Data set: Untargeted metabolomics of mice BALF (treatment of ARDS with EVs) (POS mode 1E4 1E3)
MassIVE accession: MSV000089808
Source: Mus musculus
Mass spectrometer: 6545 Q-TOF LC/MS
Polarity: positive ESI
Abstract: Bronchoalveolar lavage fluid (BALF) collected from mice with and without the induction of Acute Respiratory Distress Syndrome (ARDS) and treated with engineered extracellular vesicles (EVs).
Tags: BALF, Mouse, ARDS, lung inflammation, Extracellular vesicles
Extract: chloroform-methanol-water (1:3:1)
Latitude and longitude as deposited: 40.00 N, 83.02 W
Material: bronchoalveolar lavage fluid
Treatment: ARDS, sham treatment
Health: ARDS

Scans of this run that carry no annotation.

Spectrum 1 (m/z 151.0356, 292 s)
55.013 | 3 / 74.932 | 1 / 86.963 | 4 / 88.953 | 5 / 118.951 | 6 / 118.984 | 11 / 119.008 | 4 / 121.012 | 4 / 122.951 | 3 / 132.886 | 2 / 132.959 | 6 / 132.998 | 2 / 133.026 | 25 / 134.950 | 4 / 134.964 | 6 / 134.980 | 5 / 135.021 | 6 / 151.036 | 100

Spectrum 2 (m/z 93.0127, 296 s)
60.951 | 4 / 60.988 | 7 / 61.040 | 4 / 74.930 | 9 / 75.001 | 16 / 84.959 | 1 / 93.012 | 100

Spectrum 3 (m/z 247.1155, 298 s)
74.929 | 10 / 83.035 | 6 / 84.960 | 5 / 128.988 | 15 / 136.931 | 11 / 145.013 | 9 / 154.997 | 5 / 178.998 | 7 / 182.933 | 7 / 182.965 | 7 / 196.990 | 16 / 200.940 | 5 / 201.045 | 7 / 202.086 | 6 / 211.001 | 5 / 214.919 | 19 / 215.089 | 100 / 247.115 | 56

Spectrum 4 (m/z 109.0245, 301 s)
76.928 | 30 / 79.014 | 38 / 79.047 | 1 / 84.960 | 5 / 90.979 | 18 / 92.945 | 7 / 95.007 | 12 / 109.025 | 100

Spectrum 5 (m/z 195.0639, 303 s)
59.048 | 4 / 84.960 | 3 / 84.978 | 1 / 130.965 | 13 / 131.152 | 2 / 148.960 | 1 / 162.946 | 5 / 162.992 | 3 / 171.907 | 4 / 176.971 | 7 / 176.999 | 1 / 178.894 | 6 / 178.952 | 2 / 195.065 | 100

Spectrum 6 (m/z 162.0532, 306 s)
69.984 | 13 / 87.994 | 4 / 97.966 | 10 / 99.943 | 11 / 115.991 | 6 / 116.985 | 7 / 127.949 | 3 / 129.930 | 4 / 129.954 | 6 / 130.963 | 47 / 131.005 | 2 / 142.965 | 4 / 162.054 | 100

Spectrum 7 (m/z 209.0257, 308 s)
56.964 | 18 / 84.961 | 45 / 110.975 | 14 / 112.989 | 36 / 115.008 | 90 / 121.099 | 15 / 128.946 | 26 / 128.968 | 12 / 132.961 | 8 / 138.913 | 35 / 171.029 | 55 / 173.049 | 100 / 176.964 | 27 / 177.031 | 20 / 190.946 | 7 / 190.963 | 9 / 196.857 | 10 / 209.024 | 8

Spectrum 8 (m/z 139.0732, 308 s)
52.947 | 6 / 62.983 | 2 / 68.981 | 18 / 70.981 | 8 / 74.931 | 100 / 77.018 | 11 / 84.957 | 4 / 88.951 | 7 / 89.019 | 6 / 89.934 | 3 / 90.992 | 21 / 91.008 | 13 / 92.901 | 5 / 92.951 | 11 / 96.021 | 7 / 110.981 | 10 / 120.928 | 6 / 121.007 | 34

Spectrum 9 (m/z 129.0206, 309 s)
55.052 | 18 / 56.942 | 60 / 56.964 | 17 / 66.984 | 8 / 68.983 | 55 / 76.998 | 33 / 81.035 | 16 / 83.010 | 20 / 83.046 | 7 / 84.044 | 10 / 84.960 | 19 / 85.024 | 23 / 85.063 | 15 / 92.947 | 7 / 97.004 | 100 / 100.933 | 25 / 109.023 | 15 / 118.920 | 7

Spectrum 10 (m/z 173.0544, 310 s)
56.965 | 37 / 84.961 | 17 / 84.998 | 16 / 96.994 | 17 / 106.953 | 19 / 108.975 | 21 / 110.956 | 21 / 112.973 | 19 / 112.992 | 38 / 115.008 | 30 / 118.924 | 24 / 122.941 | 25 / 124.965 | 100 / 134.940 | 28 / 136.931 | 47 / 140.959 | 32 / 141.002 | 17 / 154.976 | 44

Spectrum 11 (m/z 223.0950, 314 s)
84.960 | 100 / 85.047 | 26 / 100.936 | 27 / 119.000 | 44 / 125.021 | 86 / 129.013 | 69 / 129.089 | 38 / 130.886 | 34 / 152.977 | 32 / 164.931 | 43 / 167.900 | 28 / 172.938 | 60 / 173.024 | 69 / 175.025 | 22 / 177.036 | 43 / 179.914 | 32 / 204.903 | 18 / 205.015 | 23

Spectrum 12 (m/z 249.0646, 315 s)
59.951 | 2 / 84.959 | 5 / 115.001 | 5 / 117.092 | 9 / 186.893 | 6 / 189.050 | 4 / 198.846 | 2 / 198.932 | 14 / 212.986 | 3 / 216.859 | 24 / 216.910 | 12 / 216.942 | 13 / 217.031 | 4 / 230.888 | 17 / 230.953 | 23 / 231.059 | 2 / 239.966 | 17 / 249.067 | 100

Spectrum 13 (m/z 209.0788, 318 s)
80.017 | 9 / 84.960 | 47 / 88.952 | 27 / 88.977 | 20 / 133.938 | 45 / 144.942 | 45 / 158.955 | 50 / 158.980 | 13 / 162.923 | 22 / 163.059 | 8 / 163.134 | 25 / 163.192 | 8 / 164.941 | 24 / 171.031 | 10 / 171.804 | 6 / 172.957 | 7 / 177.018 | 19 / 209.079 | 100

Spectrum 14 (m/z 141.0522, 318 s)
67.946 | 5 / 76.929 | 58 / 78.984 | 14 / 79.012 | 66 / 90.979 | 39 / 109.021 | 100 / 122.911 | 21 / 122.924 | 22 / 122.941 | 19

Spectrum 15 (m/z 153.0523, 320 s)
60.988 | 13 / 88.953 | 100 / 90.902 | 7 / 90.993 | 37 / 92.901 | 27 / 93.010 | 52 / 102.949 | 39 / 103.010 | 16 / 103.020 | 7 / 104.959 | 25 / 105.011 | 89 / 107.043 | 31 / 108.045 | 63 / 118.920 | 23 / 120.956 | 91 / 121.006 | 27 / 122.967 | 54 / 136.075 | 16

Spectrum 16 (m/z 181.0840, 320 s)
78.960 | 6 / 81.031 | 16 / 84.960 | 100 / 93.016 | 6 / 94.999 | 14 / 116.932 | 25 / 116.974 | 8 / 121.007 | 8 / 123.041 | 19 / 134.943 | 29 / 134.963 | 12 / 136.927 | 9 / 144.961 | 12 / 149.073 | 12 / 150.964 | 8 / 162.925 | 7 / 162.940 | 16 / 181.082 | 10

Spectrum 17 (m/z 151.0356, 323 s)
58.952 | 6 / 86.963 | 2 / 101.008 | 5 / 116.986 | 13 / 117.975 | 4 / 118.944 | 5 / 118.978 | 30 / 122.941 | 5 / 122.971 | 1 / 127.928 | 13 / 130.964 | 5 / 132.889 | 6 / 132.960 | 14 / 132.977 | 12 / 133.025 | 38 / 134.894 | 5 / 151.037 | 100

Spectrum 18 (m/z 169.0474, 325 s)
81.071 | 7 / 84.957 | 7 / 88.999 | 15 / 90.947 | 8 / 92.998 | 5 / 96.080 | 6 / 103.014 | 7 / 104.941 | 5 / 107.030 | 9 / 118.920 | 68 / 119.009 | 30 / 120.998 | 8 / 123.010 | 29 / 125.025 | 7 / 126.080 | 10 / 133.023 | 6 / 133.073 | 6 / 136.931 | 100

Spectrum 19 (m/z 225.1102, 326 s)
165.074 | 9 / 176.922 | 8 / 192.940 | 11 / 192.992 | 5 / 193.044 | 8 / 203.257 | 1 / 206.885 | 10 / 206.944 | 5 / 206.998 | 5 / 225.110 | 100

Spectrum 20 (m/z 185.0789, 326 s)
88.979 | 6 / 139.007 | 3 / 141.076 | 4 / 143.889 | 6 / 152.946 | 3 / 152.980 | 27 / 153.032 | 4 / 153.043 | 6 / 166.911 | 5 / 166.937 | 4 / 166.959 | 7 / 166.998 | 30 / 167.047 | 19 / 167.064 | 18 / 167.094 | 2 / 171.853 | 1 / 185.079 | 100

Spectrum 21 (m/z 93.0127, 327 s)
60.951 | 6 / 62.959 | 2 / 62.978 | 1 / 70.006 | 7 / 74.932 | 6 / 75.003 | 17 / 78.995 | 3 / 85.981 | 1 / 90.995 | 3 / 93.013 | 100

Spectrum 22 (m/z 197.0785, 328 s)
58.062 | 47 / 74.929 | 32 / 85.062 | 10 / 88.951 | 35 / 109.010 | 53 / 118.919 | 44 / 132.943 | 42 / 132.958 | 50 / 134.940 | 11 / 136.933 | 100 / 136.972 | 3 / 146.967 | 89 / 147.002 | 5 / 153.996 | 53 / 179.025 | 11 / 190.852 | 11

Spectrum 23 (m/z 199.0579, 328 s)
84.960 | 100 / 85.001 | 3 / 96.083 | 8 / 98.992 | 14 / 106.062 | 16 / 120.952 | 60 / 120.992 | 6 / 121.005 | 3 / 134.943 | 24 / 136.988 | 17 / 138.963 | 14 / 148.956 | 12 / 152.904 | 19 / 166.958 | 56 / 168.960 | 8 / 180.945 | 13 / 180.970 | 12

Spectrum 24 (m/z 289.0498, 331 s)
81.996 | 12 / 84.958 | 5 / 127.020 | 6 / 137.044 | 12 / 147.024 | 6 / 153.001 | 8 / 156.013 | 13 / 157.073 | 5 / 171.014 | 8 / 188.918 | 8 / 196.995 | 7 / 199.054 | 54 / 201.027 | 7 / 220.890 | 8 / 243.044 | 100 / 244.023 | 10 / 250.912 | 8 / 252.906 | 5

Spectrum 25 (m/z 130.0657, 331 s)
55.056 | 5 / 56.965 | 9 / 58.951 | 1 / 61.991 | 7 / 64.968 | 1 / 67.055 | 5 / 68.969 | 2 / 68.996 | 3 / 82.984 | 11 / 83.018 | 1 / 84.961 | 17 / 96.998 | 8 / 98.982 | 9 / 106.979 | 4 / 115.123 | 1 / 127.973 | 4 / 130.065 | 100

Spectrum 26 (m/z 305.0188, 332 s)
84.995 | 12 / 113.062 | 13 / 124.991 | 23 / 139.004 | 8 / 150.969 | 59 / 155.000 | 21 / 169.017 | 63 / 179.004 | 16 / 184.974 | 11 / 197.013 | 100 / 198.991 | 11 / 215.024 | 15 / 240.906 | 7 / 241.093 | 9 / 259.015 | 11 / 261.128 | 8 / 286.986 | 10 / 287.127 | 34

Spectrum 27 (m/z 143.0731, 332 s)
56.966 | 10 / 63.011 | 1 / 75.001 | 16 / 83.020 | 3 / 87.925 | 2 / 98.987 | 11 / 110.952 | 6 / 116.064 | 3 / 125.002 | 1 / 125.028 | 2 / 125.045 | 2 / 126.957 | 6 / 143.073 | 100

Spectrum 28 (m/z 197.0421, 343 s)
68.982 | 15 / 69.034 | 29 / 84.961 | 100 / 91.002 | 19 / 98.984 | 57 / 112.979 | 34 / 132.957 | 20 / 135.025 | 25 / 136.932 | 61 / 140.995 | 20 / 146.933 | 15 / 146.967 | 29 / 147.041 | 38 / 150.948 | 21 / 164.944 | 18 / 165.040 | 30 / 178.909 | 18 / 179.026 | 21

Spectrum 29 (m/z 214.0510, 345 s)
74.931 | 42 / 81.020 | 55 / 84.992 | 31 / 87.942 | 100 / 96.994 | 39 / 118.920 | 44 / 120.942 | 60 / 132.048 | 33 / 145.905 | 42 / 150.913 | 63 / 154.024 | 44 / 158.058 | 53 / 162.907 | 31 / 184.079 | 46 / 184.952 | 36 / 194.905 | 41 / 195.904 | 25 / 195.994 | 24

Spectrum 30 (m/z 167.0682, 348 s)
84.959 | 13 / 88.954 | 10 / 116.918 | 6 / 120.951 | 3 / 130.966 | 5 / 132.821 | 3 / 134.940 | 9 / 134.962 | 23 / 135.017 | 6 / 135.033 | 7 / 136.979 | 4 / 137.032 | 16 / 141.941 | 6 / 143.916 | 12 / 143.949 | 17 / 148.946 | 5 / 149.003 | 4 / 167.068 | 100

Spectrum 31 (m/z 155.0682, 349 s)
55.017 | 19 / 62.982 | 29 / 64.997 | 28 / 75.000 | 34 / 76.998 | 4 / 90.904 | 69 / 90.981 | 24 / 92.991 | 90 / 95.008 | 100 / 118.921 | 36 / 122.931 | 12 / 124.965 | 48 / 136.933 | 87 / 136.979 | 3

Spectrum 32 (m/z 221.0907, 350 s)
84.958 | 11 / 110.977 | 12 / 111.004 | 23 / 115.038 | 14 / 129.020 | 52 / 129.041 | 4 / 138.996 | 19 / 152.977 | 8 / 166.999 | 28 / 167.962 | 72 / 168.078 | 24 / 176.154 | 2 / 182.930 | 16 / 202.959 | 13 / 203.057 | 30 / 203.090 | 3 / 211.980 | 36 / 221.091 | 100

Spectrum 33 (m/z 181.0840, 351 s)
84.957 | 11 / 106.973 | 2 / 121.009 | 2 / 134.944 | 15 / 145.170 | 11 / 146.914 | 13 / 146.953 | 1 / 147.908 | 5 / 148.968 | 5 / 149.001 | 23 / 162.937 | 26 / 162.971 | 3 / 163.014 | 7 / 181.084 | 100

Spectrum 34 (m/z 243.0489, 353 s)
84.958 | 75 / 96.070 | 58 / 130.904 | 43 / 135.013 | 41 / 145.042 | 52 / 154.996 | 27 / 178.881 | 36 / 187.914 | 100 / 190.937 | 35 / 193.030 | 80 / 196.916 | 100 / 197.062 | 59 / 204.907 | 30 / 206.925 | 43 / 210.908 | 28 / 224.875 | 23 / 224.908 | 30 / 243.046 | 51

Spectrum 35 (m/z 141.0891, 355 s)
68.982 | 28 / 76.929 | 100 / 76.975 | 2 / 79.014 | 64 / 122.927 | 15

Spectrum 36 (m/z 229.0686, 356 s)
74.060 | 38 / 84.961 | 82 / 84.979 | 14 / 85.010 | 4 / 110.060 | 38 / 132.966 | 60 / 136.933 | 33 / 139.037 | 79 / 140.926 | 18 / 168.956 | 40 / 178.978 | 55 / 179.048 | 7 / 179.914 | 44 / 180.993 | 75 / 181.065 | 2 / 197.065 | 8 / 197.162 | 25 / 229.066 | 100

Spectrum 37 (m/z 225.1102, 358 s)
74.933 | 10 / 84.959 | 38 / 90.974 | 8 / 106.984 | 3 / 128.961 | 7 / 139.009 | 10 / 144.930 | 14 / 151.015 | 3 / 156.958 | 6 / 160.936 | 12 / 164.945 | 4 / 178.946 | 11 / 180.894 | 4 / 189.037 | 3 / 206.900 | 10 / 207.097 | 11 / 208.001 | 9 / 225.111 | 100

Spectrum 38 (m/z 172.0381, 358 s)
56.962 | 48 / 69.982 | 60 / 77.970 | 19 / 82.975 | 10 / 108.934 | 100 / 108.991 | 4 / 121.952 | 70 / 154.973 | 34 / 155.013 | 3

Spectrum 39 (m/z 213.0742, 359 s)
55.056 | 33 / 56.963 | 14 / 77.037 | 21 / 84.961 | 100 / 95.074 | 29 / 119.031 | 20 / 133.002 | 22 / 134.942 | 33 / 145.903 | 15 / 147.020 | 23 / 150.959 | 15 / 162.904 | 13 / 162.939 | 21 / 163.020 | 41 / 170.903 | 14 / 177.031 | 23 / 180.915 | 29 / 183.018 | 19

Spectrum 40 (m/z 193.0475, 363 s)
56.963 | 6 / 68.983 | 2 / 74.930 | 6 / 80.951 | 6 / 84.960 | 100 / 88.043 | 8 / 128.949 | 6 / 128.969 | 6 / 131.011 | 48 / 132.986 | 7 / 135.942 | 3 / 136.907 | 16 / 148.956 | 9 / 161.070 | 11 / 162.979 | 5 / 172.927 | 4 / 174.976 | 9 / 193.044 | 19

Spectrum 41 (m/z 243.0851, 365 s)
74.931 | 45 / 84.960 | 27 / 109.061 | 21 / 120.034 | 10 / 128.984 | 10 / 129.011 | 23 / 136.930 | 18 / 145.037 | 15 / 152.979 | 17 / 178.932 | 34 / 192.912 | 10 / 197.078 | 21 / 204.900 | 13 / 206.926 | 32 / 206.964 | 13 / 224.917 | 49 / 224.935 | 37 / 243.084 | 100

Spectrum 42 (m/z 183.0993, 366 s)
56.965 | 7 / 68.982 | 34 / 69.070 | 10 / 84.957 | 14 / 98.023 | 18 / 101.003 | 13 / 118.922 | 77 / 118.963 | 30 / 119.010 | 7 / 121.051 | 52 / 133.023 | 13 / 134.944 | 22 / 134.963 | 7 / 136.932 | 100 / 139.061 | 7 / 146.971 | 8 / 147.078 | 8 / 183.099 | 26

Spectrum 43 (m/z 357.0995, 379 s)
189.042 | 4 / 215.062 | 2 / 233.070 | 14 / 277.097 | 17 / 321.122 | 100

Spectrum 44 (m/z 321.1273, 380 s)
145.018 | 35 / 172.064 | 8 / 186.134 | 7 / 189.043 | 71 / 202.875 | 9 / 212.885 | 11 / 215.058 | 16 / 233.070 | 54 / 250.914 | 13 / 257.100 | 16 / 266.912 | 14 / 275.080 | 8 / 277.096 | 83 / 284.844 | 11 / 284.876 | 10 / 303.114 | 10 / 303.143 | 41 / 321.126 | 100

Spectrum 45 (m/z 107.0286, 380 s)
59.009 | 5 / 74.932 | 32 / 74.998 | 8 / 77.017 | 2 / 78.958 | 8 / 88.953 | 8 / 89.019 | 21 / 89.041 | 5 / 97.957 | 6 / 107.028 | 100

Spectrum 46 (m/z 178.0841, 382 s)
104.120 | 2 / 119.000 | 8 / 131.953 | 2 / 132.960 | 4 / 136.990 | 1 / 154.030 | 6 / 159.985 | 4 / 160.028 | 2 / 161.931 | 11 / 161.984 | 1 / 178.085 | 100

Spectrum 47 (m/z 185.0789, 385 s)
84.960 | 22 / 85.059 | 12 / 86.965 | 12 / 88.952 | 11 / 102.944 | 9 / 106.975 | 15 / 109.065 | 17 / 117.030 | 9 / 120.954 | 15 / 122.969 | 90 / 136.984 | 100 / 138.934 | 17 / 138.963 | 15 / 148.957 | 13 / 151.905 | 13 / 152.903 | 30 / 152.979 | 24 / 166.994 | 28

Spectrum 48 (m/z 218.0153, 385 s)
65.965 | 11 / 75.029 | 25 / 84.957 | 15 / 100.110 | 9 / 102.957 | 10 / 112.110 | 8 / 114.129 | 9 / 117.003 | 14 / 144.011 | 21 / 144.080 | 18 / 145.084 | 19 / 147.011 | 21 / 168.878 | 10 / 172.096 | 12 / 172.929 | 14 / 173.106 | 11 / 174.023 | 100 / 200.176 | 13

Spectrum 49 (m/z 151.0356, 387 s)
60.987 | 9 / 68.980 | 25 / 73.003 | 9 / 83.997 | 6 / 84.959 | 17 / 86.958 | 29 / 88.958 | 9 / 88.997 | 39 / 93.001 | 17 / 94.896 | 6 / 103.014 | 100 / 105.034 | 14 / 106.065 | 16 / 115.020 | 7 / 119.008 | 27 / 121.024 | 7 / 122.944 | 8 / 133.027 | 35

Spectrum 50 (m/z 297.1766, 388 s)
68.984 | 5 / 80.046 | 5 / 105.031 | 3 / 135.026 | 4 / 153.089 | 5 / 161.067 | 4 / 166.016 | 4 / 194.932 | 4 / 209.117 | 5 / 226.828 | 3 / 245.853 | 6 / 246.878 | 5 / 246.950 | 4 / 250.993 | 5 / 265.152 | 100 / 266.156 | 3 / 278.874 | 5 / 297.179 | 19

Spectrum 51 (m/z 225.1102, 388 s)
58.962 | 3 / 84.958 | 14 / 102.952 | 1 / 151.015 | 6 / 160.938 | 21 / 172.935 | 11 / 181.916 | 3 / 192.942 | 4 / 196.919 | 13 / 196.986 | 1 / 206.828 | 3 / 206.978 | 6 / 225.111 | 100

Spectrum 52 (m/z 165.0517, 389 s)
55.935 | 33 / 56.942 | 71 / 74.932 | 21 / 86.952 | 51 / 86.963 | 28 / 87.018 | 18 / 88.967 | 86 / 88.998 | 26 / 100.933 | 17 / 102.970 | 21 / 103.014 | 67 / 117.031 | 100 / 132.901 | 44 / 132.922 | 36 / 133.022 | 17 / 137.061 | 39 / 146.959 | 64 / 147.002 | 24

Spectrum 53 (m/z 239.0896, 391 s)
82.979 | 20 / 84.959 | 44 / 110.097 | 22 / 120.907 | 53 / 125.018 | 74 / 132.884 | 27 / 142.977 | 39 / 162.905 | 29 / 174.930 | 30 / 174.953 | 55 / 176.948 | 43 / 178.893 | 16 / 180.913 | 56 / 188.933 | 33 / 192.962 | 15 / 193.944 | 16 / 202.908 | 15 / 239.090 | 100

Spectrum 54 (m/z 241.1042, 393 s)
97.061 | 16 / 128.070 | 3 / 142.943 | 4 / 180.950 | 2 / 181.198 | 4 / 190.968 | 8 / 191.000 | 4 / 194.963 | 12 / 204.916 | 4 / 208.888 | 3 / 208.955 | 16 / 209.120 | 8 / 209.942 | 14 / 222.882 | 2 / 222.912 | 15 / 222.946 | 17 / 222.965 | 8 / 241.102 | 100

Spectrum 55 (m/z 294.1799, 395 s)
84.042 | 5 / 87.981 | 4 / 116.013 | 11 / 167.077 | 5 / 167.104 | 3 / 176.066 | 4 / 177.064 | 3 / 224.899 | 4 / 225.876 | 3 / 226.958 | 5 / 229.173 | 6 / 230.976 | 16 / 258.908 | 3 / 262.943 | 3 / 264.065 | 4 / 274.853 | 8 / 276.954 | 3 / 294.179 | 100

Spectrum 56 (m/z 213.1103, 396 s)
84.959 | 17 / 122.971 | 4 / 123.062 | 7 / 130.987 | 8 / 134.937 | 25 / 134.963 | 3 / 145.008 | 14 / 159.910 | 10 / 162.907 | 21 / 162.930 | 13 / 167.055 | 13 / 176.884 | 9 / 180.974 | 9 / 181.031 | 4 / 182.932 | 5 / 194.907 | 8 / 194.955 | 27 / 213.110 | 100

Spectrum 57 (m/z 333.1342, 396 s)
72.081 | 3 / 82.043 | 6 / 125.028 | 3 / 136.927 | 5 / 140.068 | 4 / 159.036 | 5 / 179.035 | 3 / 222.916 | 4 / 223.859 | 10 / 235.061 | 4 / 240.881 | 8 / 248.908 | 3 / 260.904 | 4 / 271.819 | 12 / 287.133 | 4 / 289.129 | 9 / 297.348 | 7 / 333.134 | 100

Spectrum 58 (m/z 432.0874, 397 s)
186.981 | 7 / 218.135 | 3 / 261.034 | 26 / 266.128 | 3 / 276.082 | 6 / 285.052 | 3 / 297.052 | 4 / 302.085 | 3 / 310.852 | 3 / 327.045 | 2 / 334.126 | 3 / 338.094 | 7 / 358.801 | 5 / 370.062 | 3 / 372.066 | 6 / 375.066 | 14 / 390.082 | 11 / 432.090 | 100

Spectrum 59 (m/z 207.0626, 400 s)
84.960 | 100 / 98.988 | 19 / 113.061 | 16 / 115.053 | 22 / 119.008 | 15 / 128.984 | 11 / 129.020 | 16 / 131.043 | 19 / 142.979 | 11 / 145.100 | 22 / 145.906 | 16 / 148.969 | 15 / 156.957 | 42 / 156.967 | 39 / 174.977 | 46 / 188.967 | 12 / 189.091 | 18 / 207.060 | 26

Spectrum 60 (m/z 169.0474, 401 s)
60.936 | 3 / 67.055 | 9 / 76.927 | 3 / 82.979 | 3 / 84.959 | 14 / 90.995 | 4 / 95.083 | 7 / 100.991 | 5 / 118.920 | 58 / 119.012 | 10 / 121.013 | 3 / 122.953 | 12 / 132.960 | 7 / 133.024 | 11 / 136.931 | 100 / 137.009 | 3 / 146.998 | 4 / 150.941 | 6

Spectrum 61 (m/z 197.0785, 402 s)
106.940 | 6 / 116.989 | 6 / 118.916 | 5 / 123.909 | 24 / 133.020 | 12 / 134.945 | 14 / 135.029 | 25 / 136.929 | 100 / 136.983 | 3 / 138.961 | 18 / 139.960 | 7 / 146.930 | 57 / 146.956 | 16 / 149.172 | 6 / 174.881 | 36 / 197.081 | 80

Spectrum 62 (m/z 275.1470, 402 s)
87.078 | 9 / 109.065 | 9 / 112.991 | 18 / 115.003 | 10 / 127.010 | 5 / 178.882 | 6 / 185.050 | 8 / 197.086 | 7 / 206.874 | 7 / 210.918 | 5 / 217.919 | 6 / 224.912 | 14 / 224.938 | 11 / 229.078 | 26 / 238.960 | 5 / 242.921 | 9 / 247.857 | 5 / 275.148 | 100

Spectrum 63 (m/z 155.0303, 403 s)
95.006 | 7 / 104.935 | 3 / 106.952 | 2 / 109.099 | 7 / 122.932 | 10 / 122.951 | 5 / 123.003 | 100 / 136.932 | 20 / 136.961 | 4 / 137.008 | 3 / 137.020 | 3 / 155.030 | 41

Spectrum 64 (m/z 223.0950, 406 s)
74.929 | 37 / 84.960 | 100 / 128.940 | 12 / 132.978 | 54 / 133.023 | 19 / 133.062 | 19 / 143.047 | 14 / 147.021 | 20 / 149.018 | 40 / 160.957 | 18 / 162.970 | 13 / 172.935 | 75 / 173.024 | 32 / 174.961 | 11 / 179.107 | 17 / 186.971 | 28 / 191.857 | 35 / 223.095 | 79

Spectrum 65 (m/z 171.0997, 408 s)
58.961 | 10 / 69.068 | 9 / 70.030 | 26 / 74.931 | 19 / 90.992 | 26 / 104.959 | 22 / 106.987 | 7 / 120.953 | 7 / 121.005 | 94 / 122.971 | 89 / 134.941 | 10 / 135.019 | 87 / 138.926 | 7 / 138.964 | 100 / 140.964 | 10 / 148.956 | 6 / 152.981 | 58 / 171.098 | 16

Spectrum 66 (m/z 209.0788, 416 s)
56.965 | 27 / 58.067 | 46 / 68.999 | 28 / 84.957 | 42 / 124.908 | 7 / 138.970 | 19 / 147.023 | 21 / 149.056 | 14 / 162.979 | 16 / 163.953 | 28 / 165.097 | 17 / 172.934 | 15 / 172.976 | 15 / 172.995 | 4 / 190.939 | 14 / 191.093 | 47 / 206.789 | 7 / 209.077 | 100

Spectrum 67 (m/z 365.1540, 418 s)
70.065 | 3 / 137.092 | 3 / 145.016 | 3 / 189.045 | 7 / 215.054 | 3 / 233.071 | 19 / 259.081 | 3 / 277.096 | 9 / 292.938 | 3 / 299.883 | 4 / 301.132 | 4 / 318.834 | 5 / 321.122 | 22 / 328.895 | 5 / 333.153 | 8 / 346.842 | 4 / 347.165 | 3 / 365.157 | 100

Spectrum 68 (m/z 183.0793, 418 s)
56.964 | 25 / 84.958 | 10 / 95.026 | 26 / 100.992 | 18 / 102.986 | 8 / 103.014 | 13 / 109.099 | 11 / 117.038 | 48 / 118.921 | 17 / 134.912 | 8 / 136.932 | 36 / 139.053 | 53 / 144.938 | 16 / 145.017 | 38 / 151.034 | 16 / 161.065 | 100 / 164.962 | 15 / 183.080 | 74

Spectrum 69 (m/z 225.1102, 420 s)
84.960 | 24 / 94.993 | 11 / 111.007 | 14 / 141.920 | 14 / 156.960 | 10 / 158.027 | 26 / 159.917 | 21 / 160.937 | 31 / 167.065 | 17 / 168.064 | 31 / 175.950 | 8 / 178.946 | 21 / 181.048 | 21 / 187.941 | 20 / 188.971 | 10 / 192.941 | 7 / 207.060 | 4 / 225.113 | 100

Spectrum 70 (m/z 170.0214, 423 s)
56.963 | 83 / 84.958 | 100 / 85.003 | 3 / 96.018 | 29 / 109.064 | 20 / 111.973 | 40 / 120.010 | 46 / 120.954 | 86 / 122.021 | 71 / 122.969 | 39 / 130.890 | 34 / 138.018 | 7 / 138.936 | 21 / 138.962 | 71 / 139.028 | 3 / 140.919 | 35

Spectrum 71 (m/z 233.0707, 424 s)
61.008 | 7 / 70.980 | 100 / 84.960 | 23 / 96.997 | 20 / 108.995 | 7 / 123.014 | 8 / 125.026 | 26 / 129.024 | 61 / 140.911 | 4 / 143.037 | 5 / 158.990 | 5 / 169.021 | 13 / 171.007 | 5 / 187.026 | 4 / 187.064 | 77 / 196.984 | 5 / 200.936 | 12 / 233.072 | 18

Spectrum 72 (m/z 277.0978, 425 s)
56.965 | 54 / 115.007 | 66 / 124.992 | 38 / 126.969 | 25 / 129.020 | 20 / 173.049 | 100 / 197.007 | 16 / 197.895 | 25 / 198.873 | 26 / 200.053 | 16 / 212.833 | 19 / 212.916 | 22 / 212.963 | 20 / 222.916 | 21 / 226.901 | 38 / 226.924 | 23 / 231.089 | 77 / 259.953 | 23

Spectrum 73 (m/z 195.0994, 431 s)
55.016 | 5 / 74.928 | 7 / 80.058 | 17 / 84.960 | 100 / 109.027 | 4 / 118.948 | 24 / 122.966 | 15 / 130.946 | 11 / 133.002 | 5 / 134.094 | 5 / 137.056 | 4 / 138.066 | 4 / 145.924 | 10 / 147.020 | 19 / 148.956 | 19 / 149.905 | 13 / 162.908 | 5 / 177.032 | 9

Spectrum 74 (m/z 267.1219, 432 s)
84.958 | 8 / 98.974 | 13 / 123.039 | 6 / 128.943 | 8 / 130.982 | 8 / 136.051 | 6 / 161.092 | 13 / 164.091 | 7 / 177.024 | 8 / 179.104 | 24 / 190.922 | 6 / 198.927 | 6 / 209.079 | 42 / 216.940 | 11 / 220.888 | 6 / 230.961 | 14 / 249.113 | 6 / 267.120 | 100
